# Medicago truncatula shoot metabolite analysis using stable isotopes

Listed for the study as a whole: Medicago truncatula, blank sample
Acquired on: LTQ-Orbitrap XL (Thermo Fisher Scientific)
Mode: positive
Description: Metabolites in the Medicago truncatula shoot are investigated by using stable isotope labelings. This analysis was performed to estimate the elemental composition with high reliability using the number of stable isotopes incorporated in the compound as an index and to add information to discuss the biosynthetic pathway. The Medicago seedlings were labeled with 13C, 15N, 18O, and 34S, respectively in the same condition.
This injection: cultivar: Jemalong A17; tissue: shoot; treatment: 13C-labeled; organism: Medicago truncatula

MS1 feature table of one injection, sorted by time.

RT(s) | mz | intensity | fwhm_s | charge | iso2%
306 | 131.129 | 8.4e5 | 10 | - | -
312 | 131.129 | 1.5e6 | 9 | - | -
312 | 151.035 | 7.8e5 | 17 | - | -
313 | 153.133 | 1.1e6 | 8 | - | -
317 | 152.130 | 8.0e5 | 8 | 1 | 1
323 | 122.925 | 4.2e6 | 5 | - | -
323 | 136.146 | 1.9e6 | 6 | - | -
323 | 206.886 | 1.9e6 | 6 | - | -
323 | 135.143 | 1.5e6 | 8 | - | -
323 | 242.926 | 8.9e5 | 18 | - | -
325 | 326.887 | 7.4e5 | 21 | - | -
326 | 131.129 | 6.6e6 | 6 | - | -
329 | 131.129 | 1.1e7 | 6 | - | -
329 | 106.951 | 2.1e6 | 12 | - | -
333 | 131.129 | 1.4e7 | 7 | 1 | 9
333 | 122.925 | 1.2e7 | 9 | - | -
333 | 136.146 | 5.2e6 | 12 | - | -
333 | 135.143 | 4.1e6 | 12 | 1 | 2
333 | 134.139 | 2.4e6 | 12 | - | -
333 | 258.900 | 2.3e6 | 21 | 1 | 16
333 | 410.849 | 1.1e6 | 19 | 1 | 23
335 | 510.784 | 2.1e6 | 16 | 1 | 37
335 | 342.861 | 2.0e6 | 19 | - | -
335 | 169.085 | 1.2e6 | 10 | 1 | 9
335 | 494.810 | 1.1e6 | 19 | 1 | 33
335 | 578.772 | 1.0e6 | 18 | 1 | 35
335 | 662.733 | 1.0e6 | 16 | 1 | 43
335 | 746.695 | 8.2e5 | 12 | 1 | 50
335 | 830.656 | 7.6e5 | 12 | 1 | 60
336 | 274.874 | 6.1e6 | 18 | 1 | 22
336 | 190.912 | 4.3e6 | 15 | 1 | 14
336 | 358.835 | 3.6e6 | 13 | 1 | 28
336 | 442.797 | 2.9e6 | 13 | 1 | 35
336 | 106.951 | 2.3e6 | 10 | - | -
336 | 426.823 | 2.2e6 | 18 | 1 | 30
336 | 594.746 | 1.6e6 | 13 | 1 | 39
336 | 678.707 | 1.4e6 | 12 | 1 | 51
336 | 762.669 | 1.1e6 | 10 | 1 | 59
336 | 846.630 | 8.9e5 | 10 | 1 | 62
338 | 526.758 | 2.7e6 | 12 | 1 | 43
338 | 458.771 | 2.0e6 | 12 | 1 | 40
338 | 610.720 | 1.5e6 | 12 | 1 | 47
338 | 694.681 | 1.3e6 | 10 | 1 | 55
338 | 778.643 | 8.2e5 | 10 | 1 | 60
339 | 122.925 | 1.9e7 | 10 | 1 | 14
339 | 290.848 | 9.2e6 | 12 | 1 | 30
339 | 206.886 | 8.1e6 | 13 | 1 | 22
339 | 542.732 | 1.9e6 | 10 | 1 | 56
339 | 374.809 | 1.9e6 | 12 | - | -
339 | 626.694 | 7.5e5 | 9 | - | -
339 | 376.807 | 7.1e5 | 12 | - | -
341 | 212.852 | 2.6e6 | 6 | - | -
341 | 296.813 | 2.1e6 | 6 | - | -
341 | 174.896 | 1.8e6 | 6 | - | -
341 | 380.775 | 1.8e6 | 6 | - | -
341 | 169.091 | 1.3e6 | 13 | - | -
341 | 170.094 | 1.2e6 | 13 | - | -
341 | 280.840 | 9.1e5 | 6 | - | -
341 | 144.024 | 7.8e5 | 9 | - | -
341 | 196.878 | 7.7e5 | 6 | - | -
342 | 194.033 | 1.2e6 | 6 | - | -
342 | 231.989 | 9.8e5 | 6 | - | -
344 | 219.095 | 6.3e6 | 6 | - | -
344 | 218.092 | 5.4e6 | 6 | - | -
344 | 217.088 | 2.7e6 | 7 | - | -
344 | 177.098 | 2.4e6 | 10 | 1 | -
344 | 257.051 | 1.9e6 | 6 | - | -
344 | 256.048 | 1.8e6 | 6 | - | -
344 | 213.075 | 1.4e6 | 4 | - | -
344 | 216.085 | 1.1e6 | 4 | - | -
344 | 215.054 | 8.4e5 | 6 | - | -
344 | 197.187 | 8.4e5 | 5 | - | -
344 | 196.183 | 7.3e5 | 4 | - | -
344 | 189.160 | 6.7e5 | 5 | - | -
345 | 181.139 | 4.3e7 | 7 | 1 | -
345 | 180.136 | 3.7e7 | 4 | 1 | 2
345 | 175.119 | 1.0e7 | 7 | - | -
345 | 359.265 | 2.6e6 | 5 | - | -
345 | 360.268 | 2.5e6 | 5 | - | -
345 | 358.261 | 1.9e6 | 5 | - | -
345 | 361.271 | 1.4e6 | 5 | - | -
345 | 398.224 | 1.3e6 | 5 | - | -
346 | 176.123 | 3.9e6 | 5 | - | -
346 | 135.067 | 1.2e6 | 4 | - | -
346 | 106.068 | 7.4e5 | 14 | - | -
346 | 133.060 | 6.8e5 | 4 | - | -
348 | 175.030 | 8.4e6 | 7 | - | -
348 | 174.027 | 3.8e6 | 5 | - | -
348 | 156.077 | 2.2e6 | 11 | - | -
348 | 159.056 | 1.0e6 | 15 | - | -
348 | 171.017 | 7.8e5 | 5 | - | -
349 | 173.024 | 1.3e6 | 5 | - | -
349 | 109.060 | 1.2e6 | 7 | - | -
352 | 137.074 | 2.0e8 | 7 | 1 | 1
352 | 136.071 | 8.1e7 | 7 | 1 | 2
352 | 135.068 | 3.2e7 | 7 | 1 | 12
352 | 133.061 | 1.7e7 | 7 | 1 | 3
352 | 273.141 | 1.4e7 | 11 | 1 | 1
352 | 134.064 | 1.3e7 | 9 | 1 | 13
352 | 269.128 | 4.2e6 | 11 | - | -
352 | 542.265 | 1.8e6 | 10 | 2 | -
352 | 268.125 | 1.6e6 | 11 | - | -
352 | 541.262 | 1.3e6 | 10 | 2 | -
352 | 677.329 | 7.4e5 | 8 | 2 | -
353 | 272.138 | 1.2e7 | 11 | - | -
353 | 271.135 | 7.6e6 | 11 | - | -
353 | 270.131 | 4.4e6 | 11 | - | -
353 | 543.269 | 1.9e6 | 10 | 2 | -
353 | 408.205 | 1.9e6 | 10 | - | -
353 | 407.202 | 1.4e6 | 10 | - | -
353 | 120.048 | 1.4e6 | 11 | - | -
353 | 409.208 | 1.4e6 | 10 | - | -
353 | 544.272 | 1.3e6 | 10 | 1 | -
353 | 406.198 | 8.7e5 | 10 | - | -
353 | 405.195 | 8.5e5 | 10 | - | -
353 | 540.259 | 8.3e5 | 10 | 2 | -
355 | 137.074 | 1.6e8 | 7 | 1 | 1
355 | 136.071 | 6.9e7 | 8 | 1 | 2
355 | 133.061 | 1.6e7 | 11 | 1 | 3
356 | 135.068 | 2.7e7 | 8 | 1 | 9
358 | 150.087 | 2.5e6 | 4 | 1 | -
358 | 138.058 | 1.7e6 | 8 | - | -
358 | 137.055 | 1.1e6 | 7 | - | -
359 | 134.064 | 4.8e6 | 4 | - | -
359 | 149.083 | 2.0e6 | 4 | 1 | 13
360 | 152.093 | 2.3e7 | 7 | 1 | 1
360 | 151.090 | 1.3e7 | 8 | 1 | 1
360 | 150.087 | 5.2e6 | 7 | 1 | 5
360 | 287.157 | 9.9e5 | 8 | - | -
360 | 288.160 | 9.5e5 | 8 | - | -
360 | 286.154 | 7.2e5 | 7 | - | -
360 | 147.077 | 7.1e5 | 10 | - | -
362 | 149.083 | 2.3e6 | 7 | 1 | 12
362 | 148.080 | 1.0e6 | 10 | - | -
362 | 137.055 | 7.1e5 | 5 | - | -
363 | 184.074 | 2.8e6 | 7 | 1 | -
363 | 134.064 | 2.1e6 | 7 | - | -
363 | 188.087 | 1.1e6 | 7 | - | -
363 | 124.079 | 1.1e6 | 5 | - | -
363 | 187.084 | 6.9e5 | 8 | - | -
364 | 189.090 | 1.0e6 | 8 | - | -
366 | 123.076 | 8.2e5 | 8 | - | -
367 | 133.061 | 2.4e6 | 6 | - | -
367 | 134.064 | 1.2e6 | 8 | - | -
369 | 113.000 | 7.0e5 | 7 | - | -
370 | 153.077 | 1.3e6 | 4 | - | -
371 | 265.112 | 1.0e7 | 7 | 1 | 5
373 | 137.074 | 1.0e7 | 13 | - | -
373 | 153.077 | 4.9e6 | 4 | - | -
373 | 151.070 | 2.0e6 | 7 | - | -
374 | 104.107 | 3.8e6 | 6 | 1 | 15
374 | 108.120 | 3.0e6 | 7 | 1 | -
374 | 107.117 | 1.6e6 | 4 | 1 | 2
374 | 108.084 | 8.9e5 | 4 | - | -
376 | 108.120 | 3.3e6 | 10 | 1 | -
376 | 109.124 | 3.3e6 | 7 | - | -
377 | 104.107 | 3.1e6 | 10 | 1 | 18
379 | 109.124 | 3.1e6 | 10 | - | -
379 | 182.123 | 6.6e5 | 7 | - | -
382 | 136.071 | 2.4e6 | 15 | - | -
383 | 181.075 | 7.1e6 | 4 | - | -
383 | 136.063 | 7.2e5 | 4 | - | -
388 | 181.075 | 2.4e7 | 9 | 1 | 1
388 | 180.072 | 1.9e7 | 9 | 1 | 2
388 | 179.069 | 7.7e6 | 11 | - | -
388 | 360.140 | 4.8e6 | 8 | - | -
388 | 137.066 | 4.0e6 | 9 | - | -
388 | 359.137 | 3.8e6 | 8 | - | -
388 | 177.062 | 3.6e6 | 9 | - | -
388 | 361.144 | 2.8e6 | 9 | - | -
388 | 178.065 | 2.7e6 | 8 | 1 | 9
388 | 136.063 | 2.5e6 | 12 | - | -
388 | 358.134 | 2.3e6 | 8 | - | -
388 | 357.130 | 1.8e6 | 8 | - | -
388 | 356.127 | 9.6e5 | 8 | - | -
388 | 135.060 | 7.5e5 | 11 | 1 | 6
389 | 137.066 | 3.5e6 | 9 | - | -
389 | 316.139 | 9.4e5 | 15 | - | -
389 | 317.143 | 7.5e5 | 15 | - | -
391 | 219.031 | 1.8e6 | 17 | - | -
391 | 218.028 | 1.5e6 | 17 | - | -
391 | 203.057 | 8.3e5 | 18 | - | -
392 | 136.071 | 1.6e6 | 9 | - | -
395 | 137.074 | 4.4e6 | 14 | 1 | -
398 | 118.086 | 1.9e6 | 6 | - | -
401 | 136.071 | 1.7e6 | 15 | - | -
401 | 162.061 | 1.2e6 | 5 | - | -
403 | 135.068 | 7.1e5 | 42 | 1 | -
404 | 163.065 | 2.5e6 | 6 | - | -
404 | 162.062 | 1.9e6 | 6 | - | -
404 | 121.087 | 9.9e5 | 5 | - | -
404 | 120.084 | 7.6e5 | 5 | - | -
404 | 161.058 | 6.9e5 | 9 | - | -
404 | 119.056 | 6.7e5 | 8 | - | -
407 | 119.081 | 1.7e6 | 5 | - | -
409 | 120.084 | 4.1e6 | 6 | 1 | -
409 | 137.074 | 4.0e6 | 17 | - | -
409 | 118.077 | 7.3e5 | 8 | - | -
410 | 121.087 | 4.0e6 | 5 | - | -
410 | 392.117 | 1.3e6 | 15 | - | -
